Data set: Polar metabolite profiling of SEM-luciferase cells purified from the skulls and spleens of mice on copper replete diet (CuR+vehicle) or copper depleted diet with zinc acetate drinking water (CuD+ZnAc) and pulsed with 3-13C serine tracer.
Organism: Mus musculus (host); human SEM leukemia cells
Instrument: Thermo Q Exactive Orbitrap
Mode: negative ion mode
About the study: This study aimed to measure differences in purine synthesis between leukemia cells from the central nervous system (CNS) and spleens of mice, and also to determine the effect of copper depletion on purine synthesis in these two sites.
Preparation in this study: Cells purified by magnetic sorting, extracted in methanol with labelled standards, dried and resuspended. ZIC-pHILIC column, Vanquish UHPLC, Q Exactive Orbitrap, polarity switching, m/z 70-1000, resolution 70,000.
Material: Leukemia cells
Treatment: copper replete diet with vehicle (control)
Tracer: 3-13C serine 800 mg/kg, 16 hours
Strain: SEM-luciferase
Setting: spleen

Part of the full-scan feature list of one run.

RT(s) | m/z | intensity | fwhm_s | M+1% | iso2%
585 | 183.030 | 2.6e5 | 14 | - | -
585 | 238.987 | 2.5e5 | 15 | - | -
585 | 428.059 | 2.5e5 | 8 | - | -
586 | 618.008 | 3.9e6 | 8 | 13 | -
586 | 759.030 | 3.6e6 | 6 | 15 | -
586 | 259.971 | 3.5e6 | 18 | - | -
586 | 857.007 | 2.1e6 | 6 | - | -
586 | 424.043 | 1.8e6 | 14 | - | -
586 | 498.968 | 6.3e5 | 9 | - | -
586 | 737.965 | 4.4e5 | 8 | - | -
586 | 381.049 | 4.2e5 | 33 | - | -
587 | 715.986 | 3.7e6 | 9 | 14 | 6
587 | 422.028 | 2.8e6 | 10 | - | -
587 | 476.986 | 2.5e6 | 9 | - | -
587 | 954.984 | 1.0e6 | 7 | - | -
587 | 96.966 | 1.0e6 | 3 | - | -
587 | 542.995 | 8.8e5 | 9 | - | -
587 | 684.018 | 8.3e5 | 7 | - | -
587 | 521.060 | 5.6e5 | 13 | - | -
587 | 245.007 | 5.0e5 | 11 | - | -
587 | 596.945 | 4.7e5 | 10 | - | -
587 | 96.944 | 3.5e5 | 5 | - | -
587 | 96.964 | 3.2e5 | 8 | - | -
587 | 455.087 | 3.1e5 | 11 | - | -
587 | 421.007 | 2.9e5 | 18 | - | -
587 | 135.971 | 2.8e5 | 7 | - | -
588 | 574.964 | 3.8e6 | 10 | 12 | -
588 | 307.008 | 1.6e6 | 14 | - | -
588 | 304.993 | 1.4e6 | 10 | - | -
588 | 455.926 | 1.1e6 | 16 | - | -
588 | 489.995 | 8.8e5 | 15 | - | -
588 | 379.034 | 8.3e5 | 18 | - | -
588 | 453.995 | 4.8e5 | 9 | - | -
588 | 226.013 | 3.5e5 | 17 | - | -
588 | 276.084 | 3.3e5 | 9 | - | -
588 | 365.010 | 3.3e5 | 13 | - | -
588 | 437.036 | 3.1e5 | 14 | - | -
588 | 149.046 | 2.7e5 | 17 | - | -
589 | 288.997 | 3.2e6 | 13 | - | -
589 | 229.012 | 3.1e6 | 21 | - | -
589 | 813.963 | 2.2e6 | 9 | - | -
589 | 911.941 | 1.2e6 | 8 | - | -
589 | 326.990 | 9.4e5 | 11 | - | -
589 | 168.984 | 8.1e5 | 131 | - | -
589 | 219.063 | 5.4e5 | 16 | - | -
589 | 519.032 | 4.4e5 | 18 | - | -
589 | 602.988 | 3.6e5 | 18 | - | -
589 | 163.062 | 3.0e5 | 22 | - | -
591 | 672.942 | 4.4e6 | 9 | 9 | -
591 | 531.921 | 3.1e6 | 10 | - | -
591 | 334.881 | 5.0e5 | 20 | - | -
591 | 421.041 | 4.9e5 | 25 | - | -
591 | 622.072 | 3.8e5 | 14 | - | -
591 | 370.980 | 3.2e5 | 11 | - | -
591 | 173.046 | 2.7e5 | 11 | - | -
591 | 137.036 | 2.5e5 | 10 | - | -
592 | 433.944 | 4.2e6 | 10 | - | -
592 | 158.926 | 3.6e6 | 16 | - | -
592 | 357.949 | 1.9e6 | 17 | - | -
592 | 412.884 | 1.6e6 | 11 | - | -
592 | 770.922 | 1.6e6 | 9 | - | -
592 | 390.902 | 1.6e6 | 8 | - | -
592 | 280.037 | 1.2e6 | 23 | - | -
592 | 629.900 | 8.0e5 | 9 | - | -
592 | 694.925 | 6.8e5 | 10 | - | -
592 | 475.991 | 4.6e5 | 16 | - | -
592 | 868.896 | 3.8e5 | 8 | - | -
592 | 172.026 | 3.2e5 | 20 | - | -
592 | 193.062 | 2.0e5 | 8 | - | -
593 | 216.929 | 4.3e6 | 17 | - | -
593 | 492.944 | 3.3e6 | 17 | 16 | -
593 | 314.906 | 3.1e6 | 17 | - | -
593 | 277.944 | 2.6e6 | 14 | - | -
593 | 174.947 | 2.0e6 | 18 | - | -
593 | 273.002 | 1.3e6 | 20 | - | -
593 | 196.951 | 1.2e6 | 15 | - | -
593 | 103.004 | 1.1e6 | 18 | - | -
593 | 96.967 | 1.1e6 | 14 | - | -
593 | 134.944 | 8.4e5 | 11 | - | -
593 | 463.065 | 7.7e5 | 14 | - | -
593 | 524.000 | 6.0e5 | 23 | - | -
593 | 553.904 | 4.9e5 | 10 | - | -
593 | 294.929 | 4.5e5 | 7 | - | -
593 | 378.014 | 4.3e5 | 15 | - | -
593 | 414.847 | 3.1e5 | 6 | - | -
593 | 225.041 | 3.1e5 | 11 | - | -
593 | 269.213 | 3.0e5 | 11 | - | -
593 | 352.974 | 2.9e5 | 23 | - | -
593 | 407.098 | 2.5e5 | 7 | - | -
594 | 155.000 | 3.1e6 | 33 | - | -
594 | 517.999 | 4.3e5 | 9 | - | -
594 | 651.881 | 2.9e5 | 13 | - | -
594 | 409.147 | 2.7e5 | 15 | - | -
594 | 129.056 | 2.0e5 | 13 | - | -
595 | 357.001 | 1.2e6 | 13 | - | -
595 | 246.074 | 4.8e5 | 15 | - | -
595 | 268.984 | 4.6e5 | 14 | - | -
595 | 397.965 | 4.4e5 | 30 | - | -
595 | 361.022 | 4.1e5 | 24 | - | -
595 | 154.051 | 3.7e5 | 54 | - | -
